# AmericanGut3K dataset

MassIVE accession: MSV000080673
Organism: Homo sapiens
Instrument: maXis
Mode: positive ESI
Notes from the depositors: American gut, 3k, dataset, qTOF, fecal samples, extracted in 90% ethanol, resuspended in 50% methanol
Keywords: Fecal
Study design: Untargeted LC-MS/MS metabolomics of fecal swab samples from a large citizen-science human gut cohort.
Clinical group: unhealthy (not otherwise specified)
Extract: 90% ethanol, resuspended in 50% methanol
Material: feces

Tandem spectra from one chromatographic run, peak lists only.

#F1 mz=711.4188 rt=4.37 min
above 60% of base peak at m/z 711.412.
5-25% at m/z 89.060; 95.049; 193.047; 251.161; 429.134; 674.230.
below 5% at m/z 81.033; 106.116; 133.087; 237.076; 285.104; 287.067; 364.206; 373.182; 393.211; 407.012; 409.157; 427.046; 431.306; 461.226; 473.154; 505.289; 507.159; 535.203; 553.323; 559.215; 577.262; 588.916; 648.979; 651.978; 654.008; 670.360; 700.382; 708.467; 709.895.

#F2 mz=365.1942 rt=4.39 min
above 60% of base peak at m/z 365.194.
25-60% at m/z 263.122.
5-25% at m/z 123.042; 137.056; 143.108; 147.011; 149.098; 193.093; 194.008; 199.027; 205.050; 205.082; 206.089; 219.053; 219.107; 224.169; 231.053; 247.129; 259.091; 261.147; 271.072; 285.169; 289.139; 294.899; 307.151; 319.146; 322.257; 325.031; 333.085; 341.967.
below 5% at m/z 207.105; 225.117; 276.164; 314.004; 325.184; 349.169.

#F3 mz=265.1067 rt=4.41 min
above 60% of base peak at m/z 265.104.
5-25% at m/z 141.113; 177.025; 177.961; 183.117; 193.090; 225.006; 242.078; 244.855; 246.148; 247.189; 259.206.

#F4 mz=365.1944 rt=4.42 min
above 60% of base peak at m/z 365.194.
5-25% at m/z 117.034; 128.063; 132.844; 136.085; 149.055; 158.111; 159.118; 167.067; 171.137; 183.103; 185.101; 205.081; 221.111; 227.164; 251.081; 255.126; 263.122; 298.023; 305.225; 307.105; 308.215; 315.198; 319.152; 323.790; 329.167; 329.894; 344.219; 363.159; 363.212.
below 5% at m/z 171.114; 290.141; 333.151.

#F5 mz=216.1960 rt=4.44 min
above 60% of base peak at m/z 174.187; 216.200.
5-25% at m/z 115.999; 144.067; 156.177; 175.155; 182.110; 192.111; 192.974; 197.142.
below 5% at m/z 185.045; 204.117.

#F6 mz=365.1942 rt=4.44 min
above 60% of base peak at m/z 365.193.
25-60% at m/z 195.099; 319.153.
5-25% at m/z 82.004; 111.079; 112.928; 121.068; 125.003; 125.097; 149.058; 180.108; 195.018; 195.126; 210.162; 215.081; 217.088; 222.005; 226.160; 241.036; 242.012; 251.119; 255.998; 257.234; 263.128; 277.055; 279.127; 281.139; 285.892; 288.030; 289.137; 291.152; 293.213; 295.077; 303.144; 330.067; 342.000.

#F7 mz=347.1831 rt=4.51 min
above 60% of base peak at m/z 347.182.
5-25% at m/z 107.087; 149.135; 151.101; 215.161; 241.177; 242.017; 260.116; 281.897; 282.859; 283.120; 295.195; 322.024; 345.219.

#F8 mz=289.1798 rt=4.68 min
above 60% of base peak at m/z 289.182.
5-25% at m/z 79.050; 81.066; 85.063; 88.079; 96.094; 97.102; 107.084; 113.026; 117.067; 121.066; 123.120; 137.155; 149.016; 153.091; 153.130; 157.966; 159.078; 160.091; 161.093; 162.098; 185.129; 201.135; 202.110; 217.133; 242.249; 247.084; 250.160; 253.087; 253.162; 254.157; 270.257; 271.162; 271.220; 279.140; 287.207.

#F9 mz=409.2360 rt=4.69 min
above 60% of base peak at m/z 409.238.
5-25% at m/z 119.082; 150.140; 171.136; 173.014; 175.075; 235.107; 241.180; 247.170; 269.108; 277.055; 280.231; 301.135; 307.179; 351.230; 376.296; 393.233; 407.177; 407.295.
below 5% at m/z 145.105; 293.211.

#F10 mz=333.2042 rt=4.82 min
above 60% of base peak at m/z 171.137; 333.202.
5-25% at m/z 99.993; 153.129; 161.133; 171.083; 172.139; 177.123; 182.022; 202.108; 227.201; 233.212; 247.124; 270.152; 273.150; 273.258; 287.199; 305.128; 310.129; 316.193; 331.209.
below 5% at m/z 194.112.

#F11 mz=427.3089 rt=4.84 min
above 60% of base peak at m/z 171.139.
5-25% at m/z 172.141; 409.281.
below 5% at m/z 89.060.

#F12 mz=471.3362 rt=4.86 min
above 60% of base peak at m/z 171.138.
5-25% at m/z 172.142; 453.306.
below 5% at m/z 89.060; 133.086; 454.308; 471.337.

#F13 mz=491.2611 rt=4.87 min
above 60% of base peak at m/z 491.264.
25-60% at m/z 489.268.
below 5% at m/z 101.021; 131.091; 137.135; 161.096; 165.079; 175.154; 180.083; 192.106; 199.026; 203.177; 207.051; 241.192; 249.126; 249.171; 252.159; 255.088; 261.956; 271.235; 296.136; 301.126; 321.117; 343.199; 389.109; 391.284; 395.229; 396.190; 422.148; 431.196; 446.120; 447.071; 447.301; 471.112; 476.203; 488.286.

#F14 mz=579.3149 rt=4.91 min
above 60% of base peak at m/z 579.315.
5-25% at m/z 171.135; 577.311.
below 5% at m/z 102.070; 116.066; 149.010; 191.080; 201.130; 225.005; 243.133; 271.153; 273.170; 281.162; 284.163; 305.153; 312.677; 343.141; 345.042; 401.299; 466.705; 469.095; 485.309; 489.727; 501.301; 509.251; 520.269; 523.029; 527.367; 534.283; 538.015; 541.234; 564.180; 565.422; 572.967; 576.318; 577.357.

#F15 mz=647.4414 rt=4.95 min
above 60% of base peak at m/z 171.139.
5-25% at m/z 89.061; 133.087; 172.141; 629.412; 647.440.
below 5% at m/z 177.114; 215.168; 507.279; 630.413.

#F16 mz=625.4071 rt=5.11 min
above 60% of base peak at m/z 622.029.
25-60% at m/z 623.032.
5-25% at m/z 540.004; 558.018.
below 5% at m/z 243.941; 245.938; 246.922; 247.931; 265.944; 269.941; 287.948; 289.944; 290.929; 311.947; 331.953; 351.960; 393.970; 411.251; 413.976; 455.986; 475.995; 477.991.

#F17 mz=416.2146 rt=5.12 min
above 60% of base peak at m/z 119.086.
5-25% at m/z 120.089; 135.082.
below 5% at m/z 85.029; 107.086; 129.055; 133.063; 136.082; 147.067; 173.097; 281.138; 391.141; 416.217.

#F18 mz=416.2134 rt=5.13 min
above 60% of base peak at m/z 119.085.
5-25% at m/z 120.090; 135.081.
below 5% at m/z 81.035; 129.058; 133.067; 175.156; 221.153; 281.142; 337.177; 357.142; 373.136; 409.151; 414.270.

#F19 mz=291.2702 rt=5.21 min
above 60% of base peak at m/z 291.274.
5-25% at m/z 122.078; 127.111; 133.084; 138.134; 142.069; 177.161; 190.169; 197.194; 202.105; 229.077; 232.211; 242.220; 242.250; 242.873; 280.911; 287.337; 289.130.

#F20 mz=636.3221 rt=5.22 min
above 60% of base peak at m/z 199.151; 579.272.
25-60% at m/z 157.101; 175.146; 259.175; 400.221; 459.234; 559.272; 581.258; 633.380.
5-25% at m/z 117.072; 129.066; 130.073; 135.121; 143.090; 145.099; 149.090; 177.114; 183.121; 236.022; 277.219; 311.207; 313.275; 314.275; 325.205; 377.236; 397.201; 399.221; 401.191; 415.210; 482.117; 519.124; 519.254; 558.295; 560.285; 634.390.

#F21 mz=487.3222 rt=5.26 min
above 60% of base peak at m/z 487.322.
5-25% at m/z 95.085; 115.053; 135.114; 151.084; 161.136; 173.020; 173.134; 187.145; 191.117; 233.192; 235.171; 245.157; 247.169; 250.057; 274.948; 295.013; 308.342; 313.180; 353.236; 366.055; 367.226; 370.210; 383.092; 388.907; 399.112; 406.171; 413.256; 413.288; 419.163; 421.128; 426.142; 437.178; 444.157; 484.019; 485.323.

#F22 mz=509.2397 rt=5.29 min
above 60% of base peak at m/z 509.236.
5-25% at m/z 103.073; 137.051; 147.073; 149.133; 161.138; 169.051; 181.107; 201.172; 207.211; 212.202; 239.030; 247.173; 265.179; 269.150; 283.174; 305.208; 307.181; 315.155; 325.125; 325.276; 344.171; 389.193; 390.202; 413.246; 428.289; 447.260; 451.279; 461.307; 475.350; 478.697; 485.184; 492.786; 503.090; 506.059; 507.281.

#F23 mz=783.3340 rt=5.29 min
above 60% of base peak at m/z 783.343.
5-25% at m/z 117.069; 131.083; 133.102; 155.071; 163.064; 181.109; 187.108; 217.114; 334.898; 338.182; 359.130; 373.243; 405.163; 409.237; 423.175; 427.203; 435.239; 458.368; 469.134; 469.181; 471.201; 544.272; 566.360; 574.002; 603.283; 641.605; 663.313; 706.834; 721.283; 723.323; 733.297; 747.046; 754.723; 779.407; 779.527.

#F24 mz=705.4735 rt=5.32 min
above 60% of base peak at m/z 357.282.
5-25% at m/z 81.068; 117.095; 128.068; 133.104; 145.085; 149.136; 161.132; 203.058; 218.196; 269.193; 275.202; 291.200; 303.160; 322.261; 339.268; 355.265; 357.149; 358.282; 373.268; 375.304; 388.117; 406.168; 462.267; 703.416.
below 5% at m/z 77.060; 104.919; 145.101; 261.124; 334.202; 337.318; 382.027; 453.178; 464.253; 508.218; 580.641.

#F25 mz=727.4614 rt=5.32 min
above 60% of base peak at m/z 415.285; 416.289.
25-60% at m/z 667.322; 725.341.
5-25% at m/z 81.071; 153.072; 169.059; 169.107; 175.116; 183.111; 191.141; 195.133; 197.140; 286.182; 293.217; 309.204; 323.181; 335.233; 350.701; 358.289; 410.331; 413.269; 417.287; 417.904; 425.236; 433.296; 434.301; 561.879; 596.499; 605.211; 618.659; 630.569; 665.185; 668.340; 703.304; 724.313.

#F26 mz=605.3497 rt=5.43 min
above 60% of base peak at m/z 605.357.
5-25% at m/z 103.073; 154.051; 166.084; 171.139; 172.089; 179.110; 184.042; 208.138; 221.011; 223.923; 243.127; 249.177; 251.079; 251.102; 252.086; 322.259; 429.129; 449.091; 454.080; 481.257; 510.038; 540.263; 541.291; 544.334; 561.004; 563.328; 570.347; 571.420; 573.333; 587.429; 596.846; 597.942; 602.338; 602.398; 603.310.

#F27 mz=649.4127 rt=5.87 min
above 60% of base peak at m/z 649.411.
5-25% at m/z 199.042; 212.234; 227.184; 646.429; 647.430.
below 5% at m/z 123.085; 153.090; 168.110; 192.995; 207.098; 210.075; 214.126; 215.196; 249.167; 277.158; 287.148; 293.166; 303.067; 309.193; 310.258; 326.190; 348.257; 357.183; 409.134; 443.266; 467.314; 471.279; 472.316; 485.286; 504.091; 507.799; 516.813; 518.989; 644.411; 646.366.

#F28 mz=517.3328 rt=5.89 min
above 60% of base peak at m/z 517.336.
5-25% at m/z 184.064; 203.184; 243.212; 258.242; 261.222; 323.226; 329.147; 331.176; 384.230; 431.156; 449.166; 472.184; 473.191; 514.308; 515.343.
below 5% at m/z 123.116; 133.104; 139.115; 179.007; 187.150; 189.040; 243.151; 262.231; 263.203; 299.254; 303.187; 331.100; 376.235; 454.166; 456.205; 472.002; 488.257; 497.217; 503.933; 515.279.

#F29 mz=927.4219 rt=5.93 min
above 60% of base peak at m/z 867.414; 925.442; 927.429.
5-25% at m/z 85.103; 136.085; 147.111; 171.126; 185.091; 195.061; 249.047; 257.135; 281.145; 325.137; 385.173; 395.217; 437.233; 445.278; 497.277; 565.310; 567.301; 627.362; 643.365; 688.326; 746.375; 747.361; 792.471; 807.361; 821.538; 828.585; 865.426; 867.338; 868.404; 869.409; 923.421; 923.546; 925.542.

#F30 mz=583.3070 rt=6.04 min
above 60% of base peak at m/z 583.307.
25-60% at m/z 523.275; 580.680; 581.020; 581.360.
5-25% at m/z 85.066; 85.102; 89.061; 144.077; 149.093; 153.125; 187.151; 205.157; 210.114; 227.808; 232.146; 247.212; 281.172; 285.195; 319.850; 333.219; 333.734; 347.182; 365.257; 403.239; 451.235; 459.970; 463.264; 487.863; 496.257; 524.303; 539.285; 539.365; 579.989; 581.289; 581.677.

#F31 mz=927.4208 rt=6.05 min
above 60% of base peak at m/z 927.422.
5-25% at m/z 305.232; 807.370; 865.418; 867.401; 868.390; 869.404; 923.576; 925.440; 925.597.
below 5% at m/z 131.086; 141.067; 157.100; 167.085; 169.102; 185.135; 223.147; 227.105; 363.863; 425.265; 462.235; 507.275; 528.805; 626.337; 627.320; 628.334; 695.390; 748.343; 810.432; 848.626; 866.409; 923.062; 923.420; 924.095; 924.834; 925.554.

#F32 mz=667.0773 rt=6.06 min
above 60% of base peak at m/z 133.086; 177.113; 667.075.
25-60% at m/z 89.061; 221.139; 495.257; 665.429.
5-25% at m/z 121.062; 121.101; 124.082; 146.094; 186.087; 210.116; 213.126; 243.151; 247.203; 254.148; 265.164; 287.148; 291.234; 356.729; 363.175; 375.200; 407.207; 453.257; 507.279; 527.314; 556.846; 583.312; 661.398; 661.718; 663.396; 664.398.

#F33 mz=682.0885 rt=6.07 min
above 60% of base peak at m/z 89.060; 133.087; 680.430; 682.091.
25-60% at m/z 144.078; 177.111; 247.207; 291.232; 451.233; 674.769; 680.101.
5-25% at m/z 85.102; 87.046; 131.076; 135.119; 146.094; 166.090; 175.095; 188.106; 221.140; 225.133; 232.130; 235.796; 243.117; 287.145; 353.217; 375.205; 385.182; 399.267; 407.196; 449.238; 495.261; 507.285; 598.214; 674.422; 676.751.

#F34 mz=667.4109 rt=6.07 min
above 60% of base peak at m/z 89.059; 133.086; 667.411.
25-60% at m/z 87.043; 166.090; 177.111; 247.206; 451.225; 665.420; 665.762.
5-25% at m/z 144.080; 147.118; 155.103; 211.133; 221.139; 228.132; 232.132; 254.146; 287.181; 291.233; 311.202; 328.213; 355.228; 363.178; 407.205; 408.209; 442.281; 495.259; 507.269; 625.042; 659.745; 661.417; 661.734; 665.522.

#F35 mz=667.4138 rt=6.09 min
above 60% of base peak at m/z 133.087; 667.407.
25-60% at m/z 89.059; 243.145; 247.208; 407.205; 665.424; 665.753.
5-25% at m/z 85.103; 87.046; 121.064; 124.082; 147.081; 149.096; 166.090; 177.113; 188.106; 221.139; 232.128; 254.146; 291.233; 307.263; 311.202; 367.870; 375.264; 377.243; 451.239; 452.243; 495.256; 595.325; 659.753; 660.073; 661.391; 661.731; 665.024; 665.360.

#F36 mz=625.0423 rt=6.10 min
above 60% of base peak at m/z 622.028.
5-25% at m/z 540.005; 623.034; 625.035.
below 5% at m/z 85.101; 89.060; 121.065; 133.086; 177.112; 245.937; 289.940; 393.974; 475.992; 477.985; 558.019; 623.380.

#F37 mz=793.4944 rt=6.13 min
above 60% of base peak at m/z 227.201.
25-60% at m/z 790.552; 790.997; 791.504; 791.546.
5-25% at m/z 89.061; 133.086; 177.110; 228.203.
below 5% at m/z 87.045; 121.066; 124.081; 144.078; 166.094; 221.139; 247.205; 291.231; 407.207; 451.229; 595.334; 773.522; 774.531; 782.484.

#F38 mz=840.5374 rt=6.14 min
above 60% of base peak at m/z 840.537.
5-25% at m/z 837.501.
below 5% at m/z 89.059; 227.201; 228.206; 229.208; 639.358; 836.580; 838.004; 838.504.

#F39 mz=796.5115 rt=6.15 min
above 60% of base peak at m/z 796.511.
5-25% at m/z 793.475; 793.977.
below 5% at m/z 133.087; 227.199; 228.204; 595.332; 792.559; 794.482.

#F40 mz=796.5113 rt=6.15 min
above 60% of base peak at m/z 796.511.
5-25% at m/z 793.473.
below 5% at m/z 133.087; 227.201; 228.203; 595.331; 792.556; 793.980; 794.476.
